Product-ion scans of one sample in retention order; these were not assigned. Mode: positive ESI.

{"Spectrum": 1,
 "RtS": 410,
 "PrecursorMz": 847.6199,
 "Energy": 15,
 "mass_to_charge": [50.0735, 51.0745, 84.0446, 84.0803, 95.0387, 111.0782, 156.8958, 211.8483, 392.1659, 537.4721, 783.9064, 785.3608, 790.6366, 804.2798, 836.0598, 836.2434, 840.4327, 846.0635],
 "h": [537, 652, 440, 615, 500, 872, 504, 521, 654, 539, 458, 436, 454, 752, 999, 833, 439, 940]}

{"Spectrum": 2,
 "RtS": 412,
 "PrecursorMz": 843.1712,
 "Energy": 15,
 "mass_to_charge": [84.0806, 86.0958, 110.0723, 120.0809, 706.2955, 714.8256, 737.7460, 740.1620, 752.4023, 755.3961, 757.4293, 766.9352, 774.6355, 801.8479, 810.1495, 813.6644, 827.0726, 837.6996],
 "h": [663, 680, 572, 621, 533, 624, 541, 572, 602, 591, 666, 691, 522, 644, 591, 616, 999, 697]}

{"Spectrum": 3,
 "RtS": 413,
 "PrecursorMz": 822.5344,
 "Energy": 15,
 "mass_to_charge": [110.0713, 159.0907, 694.2489, 719.7324, 769.7570, 769.9364, 770.3593, 781.4162, 782.7759, 784.1068, 787.5441, 790.9993, 798.6809, 802.4099, 803.3422, 814.6576, 820.1080, 820.6428],
 "h": [591, 487, 509, 623, 591, 556, 589, 491, 574, 495, 796, 896, 545, 530, 523, 999, 570, 538]}

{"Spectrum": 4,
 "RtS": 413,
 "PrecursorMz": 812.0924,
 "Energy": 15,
 "mass_to_charge": [70.0650, 86.0960, 110.0721, 484.2442, 648.0544, 688.3705, 700.6379, 715.8752, 718.1722, 737.5580, 740.9476, 745.3799, 752.7339, 757.3047, 759.1432, 763.3875, 777.3876, 801.0676],
 "h": [542, 957, 999, 636, 530, 614, 599, 502, 493, 594, 686, 534, 571, 672, 580, 548, 562, 631]}

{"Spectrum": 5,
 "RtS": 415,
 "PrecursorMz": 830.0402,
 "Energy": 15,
 "mass_to_charge": [50.9041, 51.0012, 65.0671, 92.8652, 111.8634, 122.0678, 224.8689, 235.0113, 757.3209, 766.9597, 793.2739, 813.6871, 813.8450, 820.4737, 822.0618, 823.2688, 824.6172, 827.0918],
 "h": [236, 221, 201, 863, 226, 386, 999, 213, 225, 218, 295, 298, 286, 331, 319, 348, 341, 206]}

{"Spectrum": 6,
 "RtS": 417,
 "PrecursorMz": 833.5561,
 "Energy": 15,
 "mass_to_charge": [110.0705, 177.1034, 374.2060, 640.3069, 672.8360, 731.3649, 750.6468, 754.4047, 757.2177, 760.9220, 767.8334, 778.6539, 779.3954, 793.7723, 793.7935, 812.8850, 823.4878, 825.1293],
 "h": [458, 353, 415, 372, 361, 396, 321, 341, 615, 462, 697, 466, 427, 691, 324, 846, 999, 804]}

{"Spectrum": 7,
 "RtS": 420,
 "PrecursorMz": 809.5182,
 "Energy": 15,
 "mass_to_charge": [129.1022, 141.1867, 458.2293, 653.3535, 658.8766, 690.4378, 696.2261, 707.9756, 740.5372, 751.6895, 758.0612, 764.5764, 772.3887, 782.5286, 782.7844, 783.7091, 785.3973, 801.0136],
 "h": [514, 469, 395, 903, 999, 480, 347, 353, 415, 914, 570, 480, 384, 471, 655, 375, 561, 429]}

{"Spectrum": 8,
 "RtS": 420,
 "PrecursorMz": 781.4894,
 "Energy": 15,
 "mass_to_charge": [129.1023, 159.0925, 342.6821, 620.7034, 626.0328, 696.5487, 716.0140, 717.4889, 717.5985, 726.2846, 728.7833, 731.2727, 746.9532, 749.2177, 770.8707, 772.6076, 778.6009, 779.7701],
 "h": [463, 529, 661, 999, 521, 447, 587, 513, 944, 467, 875, 416, 626, 447, 669, 486, 630, 851]}

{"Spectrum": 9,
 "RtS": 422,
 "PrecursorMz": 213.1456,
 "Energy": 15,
 "mass_to_charge": [101.9394, 128.0593, 143.9451, 160.9659, 172.0844, 197.0434, 205.9041, 211.0847],
 "h": [309, 999, 272, 309, 509, 599, 272, 490]}

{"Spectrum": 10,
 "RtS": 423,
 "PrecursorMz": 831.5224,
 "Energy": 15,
 "mass_to_charge": [86.0963, 136.0732, 285.1052, 456.5040, 691.5176, 694.3094, 705.3194, 736.8535, 762.1270, 775.2634, 783.0892, 793.2643, 793.2849, 793.7689, 802.4016, 806.1754, 807.9316, 826.0109],
 "h": [457, 628, 536, 451, 798, 495, 451, 481, 463, 700, 688, 999, 475, 749, 500, 457, 695, 542]}

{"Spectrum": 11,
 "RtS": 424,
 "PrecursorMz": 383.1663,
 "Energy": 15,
 "mass_to_charge": [51.0678, 51.9405, 52.0155, 61.9091, 71.0997, 79.9772, 85.9136, 88.1047, 105.9589, 109.1244, 135.0623, 176.0564, 229.7365, 287.7462, 296.8352, 346.0724, 367.0179, 383.1678],
 "h": [444, 266, 273, 627, 357, 289, 321, 601, 663, 259, 313, 249, 313, 529, 270, 227, 394, 999]}

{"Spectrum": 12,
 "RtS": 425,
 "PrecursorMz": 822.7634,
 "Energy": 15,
 "mass_to_charge": [72.0835, 84.0455, 468.2585, 669.0992, 721.3647, 746.2334, 756.7780, 760.1168, 760.9508, 770.6303, 786.2225, 786.7466, 794.4219, 800.4168, 805.3252, 807.8332, 817.3840, 819.6787],
 "h": [438, 476, 592, 562, 520, 999, 718, 646, 448, 452, 691, 476, 505, 613, 607, 472, 476, 577]}

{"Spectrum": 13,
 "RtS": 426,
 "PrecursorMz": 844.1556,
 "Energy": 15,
 "mass_to_charge": [110.0705, 155.1155, 185.0962, 368.1603, 443.2300, 512.3130, 623.6349, 723.1211, 759.5648, 760.1672, 788.7709, 790.5505, 794.5945, 809.1165, 819.0245, 820.9434, 822.2617, 835.8263],
 "h": [446, 339, 500, 388, 361, 366, 504, 339, 361, 500, 544, 758, 366, 789, 357, 504, 999, 723]}

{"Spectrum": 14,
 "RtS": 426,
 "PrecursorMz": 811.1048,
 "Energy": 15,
 "mass_to_charge": [84.0445, 110.0725, 136.0763, 586.7955, 616.0240, 676.8599, 715.2010, 719.4842, 753.0256, 760.6122, 765.7072, 777.5565, 788.7413, 794.0278, 794.7361, 801.8599, 804.3363, 807.0247],
 "h": [384, 491, 443, 295, 299, 559, 477, 340, 700, 360, 697, 306, 536, 529, 999, 367, 391, 364]}

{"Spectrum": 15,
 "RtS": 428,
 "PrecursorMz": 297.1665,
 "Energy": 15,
 "mass_to_charge": [50.9541, 59.9732, 61.0602, 73.9075, 74.9902, 76.9326, 76.9645, 77.0884, 80.0101, 133.0963, 135.0806, 138.8917, 139.0298, 161.8734, 165.1513, 257.7146, 286.8673, 297.1700],
 "h": [378, 898, 858, 403, 625, 750, 529, 596, 999, 517, 787, 489, 421, 501, 437, 492, 369, 469]}

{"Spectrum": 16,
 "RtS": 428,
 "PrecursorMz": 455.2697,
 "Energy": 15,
 "mass_to_charge": [211.9065, 221.1168, 226.1212, 228.0473, 305.6652, 308.9709, 318.0775, 323.0251, 329.1263, 346.1544, 347.8728, 375.7105, 388.3976, 393.2972, 403.2371, 405.2175, 426.3937, 455.2726],
 "h": [11, 16, 10, 10, 36, 9, 12, 9, 10, 10, 11, 12, 15, 13, 11, 13, 14, 999]}

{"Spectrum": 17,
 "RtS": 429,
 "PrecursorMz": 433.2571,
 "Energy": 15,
 "mass_to_charge": [158.9762, 160.0766, 171.0671, 171.1208, 307.8304, 308.1364, 330.0352, 333.7497, 357.1203, 433.2561],
 "h": [17, 25, 406, 18, 18, 18, 17, 27, 17, 999]}

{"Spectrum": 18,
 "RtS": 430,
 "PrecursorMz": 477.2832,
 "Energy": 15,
 "mass_to_charge": [124.9048, 189.1238, 217.0944, 226.9962, 254.2075, 278.9644, 285.1633, 331.1727, 373.3124, 373.7543, 397.7149, 419.2483, 421.1876, 421.3285, 459.9886, 462.2658, 462.8719, 477.2836],
 "h": [11, 10, 10, 13, 10, 71, 14, 10, 11, 11, 15, 12, 20, 13, 14, 11, 10, 999]}

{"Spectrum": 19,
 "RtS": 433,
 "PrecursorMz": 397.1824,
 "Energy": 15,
 "mass_to_charge": [51.9243, 53.9416, 65.0284, 67.0424, 77.1057, 78.9970, 88.1238, 126.9481, 131.8412, 144.9344, 167.0681, 203.8571, 232.7703, 239.2265, 245.9407, 248.0187, 375.7062, 397.1821],
 "h": [104, 144, 92, 375, 333, 183, 112, 120, 87, 163, 216, 96, 98, 213, 148, 83, 121, 999]}

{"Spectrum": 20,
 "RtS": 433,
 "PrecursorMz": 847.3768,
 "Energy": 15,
 "mass_to_charge": [136.0754, 315.7732, 704.1329, 714.7993, 730.3537, 751.5576, 779.2794, 784.9025, 788.8937, 804.0854, 828.5687, 828.6442, 841.6246, 841.6445, 842.7409, 844.4167, 844.8405, 844.8762],
 "h": [460, 849, 517, 999, 546, 554, 514, 839, 554, 614, 545, 589, 645, 886, 742, 463, 752, 959]}

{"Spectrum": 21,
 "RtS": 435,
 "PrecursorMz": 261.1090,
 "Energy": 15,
 "mass_to_charge": [117.0678, 123.0272, 129.0703, 140.9157, 140.9652, 159.1178, 164.0121, 170.9127, 175.1136, 176.9912, 184.8977, 202.9099, 203.8571, 205.8661, 207.1207, 212.8219, 216.0912, 233.0671],
 "h": [349, 859, 767, 790, 697, 604, 349, 349, 372, 743, 651, 534, 436, 372, 372, 859, 999, 372]}

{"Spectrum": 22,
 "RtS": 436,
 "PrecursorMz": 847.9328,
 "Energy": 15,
 "mass_to_charge": [72.9309, 75.9246, 129.1019, 745.0870, 760.9711, 776.8533, 783.3235, 786.7267, 790.9453, 796.6741, 797.0113, 802.1332, 804.7484, 810.3945, 818.6971, 821.8704, 830.5392, 844.4096],
 "h": [724, 722, 521, 440, 760, 868, 485, 791, 631, 664, 430, 750, 485, 638, 655, 999, 538, 703]}

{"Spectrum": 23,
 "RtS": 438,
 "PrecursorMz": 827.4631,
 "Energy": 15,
 "mass_to_charge": [84.0791, 136.0763, 611.8394, 639.7118, 649.0437, 676.9720, 680.7889, 681.4333, 700.7881, 711.9377, 755.4717, 756.4956, 759.6614, 790.2596, 790.7548, 809.1243, 824.4116, 825.8510],
 "h": [558, 518, 570, 518, 496, 585, 592, 562, 799, 481, 473, 518, 725, 540, 466, 777, 637, 999]}

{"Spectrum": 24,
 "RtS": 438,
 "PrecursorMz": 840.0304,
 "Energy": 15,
 "mass_to_charge": [84.0821, 186.1187, 221.1079, 342.2207, 609.6782, 621.3154, 652.3194, 662.7390, 680.9006, 681.3848, 688.4355, 745.8662, 750.2390, 775.5723, 796.5825, 807.8762, 809.5168, 830.1055],
 "h": [663, 771, 663, 603, 577, 874, 626, 758, 689, 637, 594, 603, 586, 879, 801, 646, 870, 999]}

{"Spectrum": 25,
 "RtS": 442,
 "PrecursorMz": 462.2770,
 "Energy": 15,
 "mass_to_charge": [84.0887, 119.0845, 121.1025, 133.1034, 155.0862, 175.1456, 189.1305, 213.1665, 215.1808, 241.1982, 253.1933, 299.1504, 319.2418, 344.7421, 349.1632, 352.4117, 378.0968, 462.2785],
 "h": [22, 25, 26, 25, 22, 24, 24, 33, 22, 36, 34, 28, 48, 37, 23, 24, 31, 999]}

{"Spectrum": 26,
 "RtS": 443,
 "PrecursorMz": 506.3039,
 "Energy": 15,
 "mass_to_charge": [89.0586, 109.0645, 140.0818, 142.0702, 163.1724, 187.1068, 274.1682, 299.1855, 301.0670, 322.9360, 400.2406, 418.1828, 455.7731, 459.8068, 470.0187, 474.9595, 497.0390, 506.3043],
 "h": [27, 15, 12, 18, 14, 13, 26, 15, 16, 13, 12, 24, 24, 14, 11, 15, 12, 999]}

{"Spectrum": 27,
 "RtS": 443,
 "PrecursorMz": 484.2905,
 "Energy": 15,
 "mass_to_charge": [138.0456, 155.0815, 174.0828, 180.0737, 209.0921, 215.1322, 229.1384, 254.0782, 337.2455, 362.1762, 399.6799, 428.2373, 429.0318, 446.1299, 457.3777, 465.2344, 472.0970, 484.2921],
 "h": [37, 47, 31, 47, 35, 33, 37, 31, 30, 31, 87, 45, 37, 43, 39, 35, 47, 999]}

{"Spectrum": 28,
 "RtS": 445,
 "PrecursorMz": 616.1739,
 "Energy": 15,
 "mass_to_charge": [497.1349, 498.1473, 499.1513, 557.1606, 558.1628, 559.1646, 616.1737],
 "h": [36, 349, 123, 708, 243, 54, 999]}

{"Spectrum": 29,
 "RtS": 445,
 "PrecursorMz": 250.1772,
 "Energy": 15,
 "mass_to_charge": [67.9365, 91.0554, 122.9731, 132.9011, 138.9856, 146.0073, 147.1196, 148.1217, 149.9066, 151.8925, 167.8612, 167.9176, 168.8600, 172.0851, 190.9323, 190.9362, 202.0385, 250.1805],
 "h": [350, 313, 287, 512, 314, 243, 350, 305, 575, 296, 359, 539, 279, 279, 693, 999, 692, 548]}

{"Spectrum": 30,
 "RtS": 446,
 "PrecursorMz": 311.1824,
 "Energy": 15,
 "mass_to_charge": [73.0165, 128.0629, 142.0130, 144.0827, 152.9894, 155.8575, 184.9721, 186.8882, 202.8623, 209.8717, 211.8709, 227.8797, 251.9033, 257.0914, 259.1408, 268.8888, 279.7027, 299.9827],
 "h": [999, 352, 178, 211, 192, 121, 210, 179, 122, 147, 403, 154, 269, 147, 147, 141, 141, 160]}

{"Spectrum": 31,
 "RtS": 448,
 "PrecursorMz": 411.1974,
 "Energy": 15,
 "mass_to_charge": [52.9141, 54.9360, 59.0027, 60.0422, 71.0110, 71.9409, 74.0274, 75.0119, 91.0331, 100.0475, 113.9062, 143.8376, 149.8121, 153.8392, 209.1006, 297.1631, 298.1768, 411.1971],
 "h": [43, 21, 17, 17, 20, 14, 24, 31, 11, 12, 25, 15, 15, 12, 14, 12, 12, 999]}

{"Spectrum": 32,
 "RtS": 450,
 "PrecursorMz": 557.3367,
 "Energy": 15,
 "mass_to_charge": [86.0941, 89.0604, 124.9993, 184.0754, 355.1528, 439.1589, 442.9611, 475.1585, 491.3036, 499.2936, 500.5193, 540.3144, 543.2535, 557.3380],
 "h": [9, 8, 5, 19, 5, 5, 5, 5, 7, 6, 7, 15, 6, 999]}

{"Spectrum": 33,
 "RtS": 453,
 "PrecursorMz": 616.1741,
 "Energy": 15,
 "mass_to_charge": [484.1282, 497.1388, 498.1481, 499.1495, 557.1604, 558.1649, 559.1639, 616.1744],
 "h": [32, 66, 464, 173, 745, 330, 60, 999]}

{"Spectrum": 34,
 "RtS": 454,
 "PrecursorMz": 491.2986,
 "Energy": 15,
 "mass_to_charge": [179.0727, 250.2993, 252.2050, 267.1123, 274.9540, 329.2981, 368.6752, 380.0501, 383.7211, 384.6517, 417.7510, 420.9766, 436.0844, 455.2343, 471.7477, 476.1790, 477.9391, 491.2988],
 "h": [27, 33, 25, 27, 47, 34, 42, 28, 44, 29, 39, 53, 27, 34, 35, 25, 34, 999]}

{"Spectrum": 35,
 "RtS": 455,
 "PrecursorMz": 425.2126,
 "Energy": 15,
 "mass_to_charge": [277.0409, 425.2135],
 "h": [29, 999]}

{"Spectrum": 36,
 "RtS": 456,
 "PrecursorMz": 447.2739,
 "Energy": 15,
 "mass_to_charge": [164.9859, 173.0203, 198.7943, 215.0677, 221.1342, 233.0742, 286.1091, 301.1270, 316.9861, 319.1259, 319.1473, 320.1436, 320.1535, 360.2051, 398.4601, 412.1655, 423.1223, 447.2735],
 "h": [93, 117, 60, 97, 95, 153, 86, 62, 66, 60, 162, 78, 69, 95, 84, 73, 82, 999]}

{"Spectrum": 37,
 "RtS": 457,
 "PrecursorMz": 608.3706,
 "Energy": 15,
 "mass_to_charge": [51.9998, 67.9294, 72.9695, 76.0920, 81.0408, 85.0592, 89.0128, 90.1274, 91.0616, 99.8526, 142.9115, 185.8152, 201.1389, 269.0861, 299.0969, 342.9726, 396.8145, 608.3696],
 "h": [10, 21, 9, 9, 15, 12, 10, 9, 9, 14, 8, 9, 31, 9, 9, 10, 20, 999]}

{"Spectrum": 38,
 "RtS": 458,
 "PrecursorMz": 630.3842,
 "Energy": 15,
 "mass_to_charge": [86.9936, 87.0427, 393.1765, 465.9085, 470.8599, 496.1803, 499.6674, 577.7458, 580.0070, 588.6273, 602.3405, 607.2537, 608.6919, 609.3524, 611.3017, 614.0215, 616.1705, 630.3840],
 "h": [20, 5, 7, 6, 6, 6, 8, 5, 7, 5, 9, 6, 6, 8, 6, 6, 5, 999]}

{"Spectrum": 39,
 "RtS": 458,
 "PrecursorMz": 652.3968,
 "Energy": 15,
 "mass_to_charge": [171.1328, 209.1660, 211.1037, 297.6937, 496.1559, 521.3931, 555.1649, 555.1750, 555.4396, 570.3261, 586.3520, 614.1816, 615.1805, 616.1716, 632.3255, 638.1519, 649.3119, 652.3967],
 "h": [21, 8, 8, 8, 15, 8, 34, 9, 8, 8, 10, 113, 19, 16, 9, 15, 11, 999]}

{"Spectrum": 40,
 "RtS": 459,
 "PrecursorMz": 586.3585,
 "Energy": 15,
 "mass_to_charge": [89.0601, 184.0741, 431.8006, 503.7549, 559.8757, 564.6730, 570.9990, 582.6914, 586.3580],
 "h": [6, 27, 6, 7, 5, 21, 8, 5, 999]}

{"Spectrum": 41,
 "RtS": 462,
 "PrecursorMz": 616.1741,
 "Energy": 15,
 "mass_to_charge": [497.1404, 498.1482, 499.1511, 557.1611, 558.1642, 559.1678, 616.1740],
 "h": [43, 367, 135, 683, 279, 57, 999]}

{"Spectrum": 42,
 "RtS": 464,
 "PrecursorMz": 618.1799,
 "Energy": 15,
 "mass_to_charge": [498.1416, 498.1531, 499.1497, 500.1489, 500.1581, 557.1608, 558.1636, 559.1661, 560.1718, 618.1787],
 "h": [86, 44, 417, 84, 49, 48, 999, 315, 42, 518]}

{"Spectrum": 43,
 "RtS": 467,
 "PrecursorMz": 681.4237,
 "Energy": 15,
 "mass_to_charge": [218.8401, 218.9003, 394.1565, 498.1379, 521.1372, 522.1349, 557.1653, 579.1392, 594.1590, 594.1710, 595.1721, 612.1725, 615.3804, 620.0519, 638.1578, 639.1605, 656.1675, 681.4181],
 "h": [240, 15, 13, 29, 76, 28, 15, 13, 54, 94, 22, 23, 13, 54, 288, 56, 111, 999]}

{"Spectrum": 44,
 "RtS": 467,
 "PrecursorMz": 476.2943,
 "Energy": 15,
 "mass_to_charge": [123.0782, 159.0397, 168.0346, 181.1028, 197.1138, 205.0353, 208.0947, 297.1253, 332.7421, 374.0628, 390.1824, 434.4549, 439.0898, 443.8225, 449.2065, 450.5314, 462.4062, 476.2930],
 "h": [45, 138, 34, 84, 30, 31, 32, 67, 39, 52, 36, 36, 34, 35, 34, 46, 52, 999]}

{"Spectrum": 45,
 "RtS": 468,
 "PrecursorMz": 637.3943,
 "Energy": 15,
 "mass_to_charge": [133.0864, 468.2742, 475.8220, 520.0193, 535.3020, 540.0879, 541.4633, 557.0791, 577.3206, 580.3521, 582.8657, 594.1664, 603.3260, 614.0420, 614.3688, 624.2435, 629.0584, 637.3903],
 "h": [6, 7, 6, 7, 6, 9, 6, 8, 12, 6, 8, 22, 13, 12, 6, 8, 7, 999]}

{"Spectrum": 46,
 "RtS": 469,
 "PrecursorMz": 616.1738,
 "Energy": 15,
 "mass_to_charge": [497.1393, 498.1484, 499.1502, 557.1613, 558.1638, 559.1672, 616.1741],
 "h": [41, 352, 110, 679, 270, 54, 999]}

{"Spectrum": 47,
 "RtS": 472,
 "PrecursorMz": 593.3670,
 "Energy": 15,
 "mass_to_charge": [117.0540, 185.0851, 199.0941, 275.1354, 383.8810, 392.7004, 399.2506, 461.2023, 474.5736, 555.8063, 565.3281, 569.3246, 571.5864, 573.2906, 579.6495, 579.9770, 581.3492, 593.3699],
 "h": [13, 13, 8, 12, 13, 8, 11, 11, 10, 14, 8, 8, 15, 13, 8, 9, 12, 999]}

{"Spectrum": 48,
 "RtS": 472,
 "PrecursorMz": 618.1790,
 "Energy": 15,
 "mass_to_charge": [498.1467, 499.1509, 500.1533, 557.1631, 558.1644, 559.1682, 560.1660, 618.1796],
 "h": [170, 605, 160, 96, 999, 314, 50, 583]}

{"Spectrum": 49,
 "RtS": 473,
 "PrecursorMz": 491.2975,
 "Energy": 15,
 "mass_to_charge": [75.9834, 87.0464, 180.1031, 205.0534, 251.1572, 317.1565, 333.1764, 345.2206, 351.2081, 371.2173, 390.2089, 394.2646, 410.9683, 419.2299, 421.4953, 441.0780, 457.9190, 491.2996],
 "h": [18, 10, 11, 11, 10, 20, 10, 20, 10, 17, 16, 10, 13, 10, 12, 11, 18, 999]}

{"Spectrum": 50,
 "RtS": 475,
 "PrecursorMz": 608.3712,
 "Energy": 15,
 "mass_to_charge": [65.0508, 136.1343, 161.0501, 456.0355, 476.1811, 555.7234, 564.6561, 570.0760, 574.9969, 575.8367, 583.3561, 584.3498, 584.9996, 588.6935, 591.9500, 594.0197, 606.0943, 608.3702],
 "h": [7, 10, 11, 6, 6, 7, 8, 6, 6, 8, 9, 11, 8, 11, 7, 7, 7, 999]}

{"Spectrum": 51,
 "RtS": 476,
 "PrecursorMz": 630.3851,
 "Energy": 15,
 "mass_to_charge": [89.0602, 177.0092, 408.7468, 445.1879, 447.2610, 491.1950, 493.0820, 550.3266, 554.8890, 564.2067, 564.3367, 593.3707, 593.8717, 594.3633, 597.8649, 609.3951, 609.6848, 630.3835],
 "h": [10, 8, 6, 8, 13, 7, 7, 12, 7, 7, 7, 12, 17, 11, 10, 7, 7, 999]}

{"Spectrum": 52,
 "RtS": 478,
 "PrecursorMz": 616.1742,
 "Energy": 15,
 "mass_to_charge": [497.1442, 498.1483, 499.1512, 557.1609, 558.1638, 559.1713, 616.1741],
 "h": [44, 369, 120, 721, 298, 40, 999]}

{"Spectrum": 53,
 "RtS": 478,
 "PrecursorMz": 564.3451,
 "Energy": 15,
 "mass_to_charge": [89.0591, 288.8977, 372.0060, 514.9975, 544.6597, 545.0072, 545.3822, 550.3269, 564.3448],
 "h": [8, 6, 11, 5, 12, 9, 5, 7, 999]}

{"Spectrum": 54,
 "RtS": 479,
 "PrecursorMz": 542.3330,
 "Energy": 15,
 "mass_to_charge": [89.0588, 146.8974, 520.6395, 521.3239, 542.3325],
 "h": [9, 23, 8, 9, 999]}

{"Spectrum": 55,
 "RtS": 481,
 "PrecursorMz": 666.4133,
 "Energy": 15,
 "mass_to_charge": [462.8511, 469.6681, 476.2939, 562.7732, 577.2551, 593.2975, 596.6489, 598.8380, 599.0279, 600.3686, 608.3939, 617.8743, 622.7135, 623.0461, 630.6216, 636.3041, 638.0637, 666.4133],
 "h": [25, 26, 23, 30, 24, 30, 43, 23, 26, 27, 27, 23, 42, 62, 36, 24, 48, 999]}

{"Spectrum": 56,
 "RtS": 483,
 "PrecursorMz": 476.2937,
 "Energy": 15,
 "mass_to_charge": [64.0258, 70.0419, 70.9089, 72.9069, 89.0792, 117.0865, 124.9875, 126.9193, 132.9251, 146.9690, 147.8193, 174.0540, 180.7903, 294.1278, 334.8562, 425.0459, 472.1281, 476.2943],
 "h": [10, 6, 6, 10, 18, 6, 19, 6, 10, 7, 18, 9, 15, 6, 10, 6, 7, 999]}

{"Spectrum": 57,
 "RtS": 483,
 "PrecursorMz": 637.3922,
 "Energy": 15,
 "mass_to_charge": [229.4230, 637.3922],
 "h": [14, 999]}

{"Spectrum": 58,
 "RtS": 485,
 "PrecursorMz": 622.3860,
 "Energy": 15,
 "mass_to_charge": [85.8634, 89.0604, 177.0089, 203.0580, 295.1545, 406.8816, 512.2882, 512.3016, 519.3019, 540.3218, 563.3691, 564.3801, 593.3652, 603.3627, 603.4237, 607.3661, 613.3517, 622.3838],
 "h": [30, 65, 42, 29, 33, 29, 51, 41, 33, 44, 38, 47, 37, 54, 40, 30, 36, 999]}

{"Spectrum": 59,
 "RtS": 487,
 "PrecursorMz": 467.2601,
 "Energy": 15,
 "mass_to_charge": [467.2601],
 "h": [999]}

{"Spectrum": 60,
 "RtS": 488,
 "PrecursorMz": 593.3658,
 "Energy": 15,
 "mass_to_charge": [122.8419, 593.3663],
 "h": [9, 999]}

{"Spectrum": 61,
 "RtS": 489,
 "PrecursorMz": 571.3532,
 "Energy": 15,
 "mass_to_charge": [570.3434, 571.3537],
 "h": [6, 999]}

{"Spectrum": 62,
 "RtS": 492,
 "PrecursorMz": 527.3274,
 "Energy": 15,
 "mass_to_charge": [76.0194, 527.3276],
 "h": [5, 999]}

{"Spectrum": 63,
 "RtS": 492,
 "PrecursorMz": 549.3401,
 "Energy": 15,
 "mass_to_charge": [549.3408, 549.6681],
 "h": [999, 19]}

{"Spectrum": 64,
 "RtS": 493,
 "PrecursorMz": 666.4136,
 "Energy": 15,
 "mass_to_charge": [120.1316, 666.4139],
 "h": [7, 999]}

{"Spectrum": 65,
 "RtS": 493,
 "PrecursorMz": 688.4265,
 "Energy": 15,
 "mass_to_charge": [687.4207, 687.9473, 688.4260],
 "h": [7, 6, 999]}

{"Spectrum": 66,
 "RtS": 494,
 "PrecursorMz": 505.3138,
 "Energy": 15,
 "mass_to_charge": [505.3145, 505.6378],
 "h": [999, 17]}

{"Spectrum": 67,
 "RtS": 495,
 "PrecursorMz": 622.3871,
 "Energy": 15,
 "mass_to_charge": [621.3838, 621.4156, 622.3870, 622.4220, 622.7099],
 "h": [6, 24, 999, 14, 84]}

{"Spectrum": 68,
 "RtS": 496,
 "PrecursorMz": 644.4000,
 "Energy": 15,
 "mass_to_charge": [622.7095, 644.4000],
 "h": [7, 999]}

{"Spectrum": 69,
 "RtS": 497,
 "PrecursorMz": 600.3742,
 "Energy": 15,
 "mass_to_charge": [600.3749],
 "h": [999]}

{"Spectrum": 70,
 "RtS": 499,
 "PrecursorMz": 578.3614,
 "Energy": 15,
 "mass_to_charge": [577.3550, 577.3853, 578.3614, 578.6852],
 "h": [5, 9, 999, 139]}

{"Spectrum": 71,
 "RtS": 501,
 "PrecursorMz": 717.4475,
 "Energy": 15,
 "mass_to_charge": [717.4055, 717.4467],
 "h": [6, 999]}

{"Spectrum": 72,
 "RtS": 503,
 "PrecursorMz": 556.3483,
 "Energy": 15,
 "mass_to_charge": [534.6577, 556.3481],
 "h": [6, 999]}

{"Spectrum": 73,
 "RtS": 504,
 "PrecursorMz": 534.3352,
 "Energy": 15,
 "mass_to_charge": [533.3264, 533.3622, 534.3348, 534.3692, 534.6580],
 "h": [6, 8, 999, 10, 241]}

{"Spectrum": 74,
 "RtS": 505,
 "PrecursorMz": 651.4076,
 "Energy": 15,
 "mass_to_charge": [651.4074, 651.7370],
 "h": [999, 23]}

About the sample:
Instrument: Waters SYNAPT G2-S
